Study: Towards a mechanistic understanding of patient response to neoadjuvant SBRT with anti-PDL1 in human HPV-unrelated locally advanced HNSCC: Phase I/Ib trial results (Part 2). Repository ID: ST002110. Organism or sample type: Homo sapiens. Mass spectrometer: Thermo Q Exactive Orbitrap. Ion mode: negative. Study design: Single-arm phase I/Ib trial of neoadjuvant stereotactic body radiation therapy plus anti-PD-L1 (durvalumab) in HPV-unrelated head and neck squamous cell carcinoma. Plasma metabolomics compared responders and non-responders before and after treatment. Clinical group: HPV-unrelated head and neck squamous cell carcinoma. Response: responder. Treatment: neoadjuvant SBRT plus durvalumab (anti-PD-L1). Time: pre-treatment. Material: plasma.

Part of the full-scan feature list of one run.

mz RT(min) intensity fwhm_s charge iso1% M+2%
138.889 0.92 8.0e3 48 - - -
207.946 0.92 6.5e3 16 - - -
91.029 0.93 1.6e5 2 - - -
135.893 0.93 8.4e4 24 - - -
132.899 0.93 3.7e4 26 - - -
186.113 0.93 3.3e4 12 - - -
164.894 0.93 3.0e4 57 - - -
158.892 0.93 2.8e4 52 - - -
137.891 0.93 2.6e4 47 - - -
156.920 0.93 1.6e4 18 - - -
157.061 0.93 1.6e4 59 - - -
178.902 0.93 1.1e4 14 - - -
117.003 0.93 1.0e4 19 - - -
118.941 0.93 9.0e3 13 - - -
194.876 0.93 8.4e3 10 - - -
123.979 0.93 7.0e3 3 - - -
111.044 0.93 5.5e3 5 - - -
192.022 0.94 1.6e4 23 - - -
150.946 0.94 9.7e3 15 - - -
118.931 0.94 8.3e3 9 - - -
350.003 0.94 6.2e3 6 - - -
352.997 0.96 1.2e4 29 - - -
76.011 0.96 5.9e3 6 - - -
295.807 0.97 4.1e4 55 - - -
98.011 0.97 8.6e3 36 - - -
351.997 0.97 1.8e4 28 - - -
132.945 0.97 6.7e3 4 - - -
131.035 0.98 9.2e3 3 - - -
226.830 1.00 3.1e4 12 - - -
99.924 1.01 3.3e4 47 - - -
95.979 1.01 1.2e4 17 - - -
76.002 1.01 1.0e4 49 - - -
102.987 1.01 9.1e3 41 - - -
354.993 1.01 7.9e3 10 - - -
169.061 1.02 1.4e4 30 - - -
106.014 1.02 5.1e3 5 - - -
162.892 1.03 7.4e4 56 - - -
159.893 1.03 5.1e4 56 - - -
131.070 1.03 3.6e4 12 - - -
344.005 1.03 3.3e4 29 - - -
161.893 1.03 3.1e4 55 - - -
119.024 1.03 2.8e4 56 - - -
152.938 1.03 1.1e4 26 - - -
132.980 1.03 8.9e3 25 - - -
132.945 1.03 7.6e3 8 - - -
148.014 1.03 5.7e3 15 - - -
180.077 1.03 5.5e3 6 - - -
207.105 1.03 4.9e3 3 - - -
306.960 1.03 4.7e3 5 - - -
161.986 1.05 9.6e3 5 - - -
167.045 1.05 6.8e3 44 - - -
183.015 1.05 6.1e3 11 - - -
140.001 1.05 5.4e3 7 - - -
290.775 1.05 5.2e3 22 - - -
131.035 1.06 1.6e4 9 - - -
76.969 1.06 1.6e4 44 - - -
129.018 1.06 8.2e3 48 - - -
142.040 1.06 5.7e3 8 - - -
144.019 1.07 7.6e3 13 - - -
122.035 1.08 1.2e5 55 1 6 -
198.839 1.08 7.4e4 55 - - -
155.045 1.08 2.6e4 54 - - -
118.003 1.08 1.7e4 41 - - -
93.027 1.08 1.1e4 50 - - -
117.019 1.08 7.4e3 10 - - -
196.894 1.08 6.8e3 13 - - -
101.974 1.08 6.2e3 9 - - -
116.042 1.08 6.1e3 7 - - -
96.027 1.08 5.8e3 14 - - -
185.056 1.08 5.5e3 6 - - -
184.915 1.08 5.2e3 6 - - -
346.993 1.08 2.4e4 57 - - -
150.030 1.08 2.2e4 49 - - -
147.030 1.08 1.3e4 40 - - -
161.011 1.08 1.1e4 25 - - -
167.056 1.08 8.1e3 11 - - -
144.110 1.08 7.4e3 13 - - -
261.942 1.08 7.3e3 6 - - -
115.001 1.08 7.1e3 14 - - -
119.946 1.08 7.0e3 3 - - -
146.982 1.08 6.9e3 8 - - -
168.988 1.08 6.6e3 5 - - -
210.925 1.08 6.5e3 11 - - -
125.023 1.08 6.4e3 5 - - -
142.061 1.08 6.3e3 10 - - -
199.097 1.08 6.3e3 15 - - -
350.996 1.08 5.7e3 7 - - -
223.082 1.08 5.1e3 4 - - -
147.019 1.09 4.8e3 13 - - -
118.925 1.10 2.9e4 27 - - -
132.019 1.10 1.1e4 40 - - -
108.027 1.10 8.4e3 36 - - -
226.965 1.10 8.0e3 18 - - -
109.014 1.10 6.4e3 6 - - -
203.056 1.10 4.8e3 5 - - -
201.025 1.11 2.8e4 27 - - -
94.003 1.11 2.7e4 45 - - -
144.998 1.11 2.2e4 28 - - -
123.030 1.11 9.1e3 49 - - -
194.056 1.11 8.5e3 46 - - -
189.006 1.11 8.2e3 28 - - -
159.030 1.11 8.0e3 48 - - -
166.025 1.12 4.4e3 2 - - -
153.029 1.13 1.2e4 51 - - -
149.034 1.13 8.9e3 50 - - -
174.946 1.13 7.6e3 40 - - -
146.071 1.13 5.9e3 3 - - -
106.003 1.13 5.0e3 4 - - -
90.008 1.14 6.4e4 43 - - -
66.008 1.14 3.6e4 56 - - -
121.998 1.14 1.2e4 45 - - -
145.014 1.14 5.8e3 5 - - -
93.008 1.15 5.7e4 50 - - -
97.003 1.15 4.1e4 54 - - -
177.041 1.15 7.3e3 11 - - -
240.981 1.15 4.8e3 6 - - -
187.009 1.16 3.8e4 49 - - -
208.960 1.16 1.5e4 41 - - -
200.836 1.16 1.3e4 23 - - -
182.056 1.16 1.3e4 16 - - -
208.939 1.16 9.8e3 34 - - -
176.949 1.16 9.0e3 43 - - -
246.939 1.16 5.0e3 3 - - -
175.959 1.16 5.0e3 4 - - -
131.035 1.16 1.3e4 2 - - -
165.041 1.16 1.3e4 22 - - -
173.117 1.18 6.6e3 18 - - -
158.035 1.18 6.5e3 10 - - -
86.006 1.18 5.6e3 7 - - -
188.904 1.19 5.5e3 6 - - -
160.892 1.20 5.1e4 56 - - -
156.894 1.20 4.7e4 57 - - -
325.818 1.20 8.0e3 42 - - -
354.993 1.20 7.7e3 7 - - -
124.998 1.20 7.7e3 40 - - -
180.041 1.20 7.5e3 42 - - -
66.016 1.20 7.3e3 47 - - -
153.867 1.20 6.0e3 3 - - -
222.030 1.20 6.0e3 12 - - -
140.070 1.20 5.9e3 15 - - -
117.044 1.20 5.0e3 4 - - -
187.013 1.20 4.9e3 6 - - -
196.061 1.20 4.8e3 6 - - -
107.024 1.20 1.1e5 51 - - -
84.008 1.20 8.3e4 54 - - -
108.019 1.20 8.1e4 51 - - -
124.014 1.20 4.2e4 43 - - -
120.019 1.20 3.7e4 52 - - -
138.030 1.20 3.2e4 50 - - -
123.019 1.20 3.1e4 55 - - -
192.928 1.20 2.0e4 14 - - -
106.927 1.20 1.4e4 43 - - -
131.035 1.20 1.3e4 4 - - -
98.954 1.20 1.3e4 41 - - -
137.054 1.20 8.5e3 42 - - -
162.030 1.20 8.3e3 42 - - -
222.955 1.20 8.0e3 45 - - -
89.924 1.20 7.3e3 42 - - -
169.047 1.20 7.3e3 14 - - -
131.059 1.20 6.0e3 14 - - -
115.002 1.20 5.9e3 19 - - -
174.969 1.20 5.7e3 23 - - -
171.040 1.20 5.5e3 5 - - -
140.001 1.20 5.5e3 8 - - -
109.003 1.21 2.0e4 49 - - -
109.998 1.21 5.6e3 16 - - -
207.946 1.22 5.8e3 5 - - -
191.057 1.24 8.2e3 47 - - -
232.975 1.24 5.1e3 3 - - -
196.894 1.24 4.7e3 6 - - -
118.925 1.25 2.8e4 8 - - -
150.888 1.25 2.5e4 48 - - -
197.042 1.25 2.3e4 17 - - -
204.063 1.25 7.2e3 17 - - -
146.965 1.25 6.8e3 14 - - -
150.055 1.25 6.3e3 9 - - -
365.003 1.25 5.4e3 19 - - -
138.909 1.25 5.0e3 4 - - -
193.910 1.26 5.7e4 47 - - -
230.012 1.26 2.8e4 6 - - -
117.018 1.26 2.4e4 42 - - -
112.050 1.26 1.0e4 19 - - -
85.998 1.26 9.6e3 5 - - -
143.034 1.26 7.1e3 14 - - -
85.064 1.26 6.6e3 13 - - -
240.910 1.26 6.2e3 3 - - -
166.025 1.26 4.5e3 8 - - -
187.097 1.26 1.6e4 7 - - -
266.834 1.26 6.5e3 44 - - -
126.038 1.26 5.0e3 10 - - -
83.012 1.26 3.8e3 4 - - -
206.861 1.31 5.3e4 43 - - -
232.059 1.31 3.5e4 18 - - -
270.812 1.31 2.9e4 55 - - -
147.044 1.31 2.7e4 7 - - -
172.957 1.31 2.4e4 44 - - -
135.019 1.31 1.8e4 40 - - -
69.016 1.31 1.7e4 53 - - -
118.898 1.31 1.6e4 7 - - -
131.035 1.31 1.4e4 5 - - -
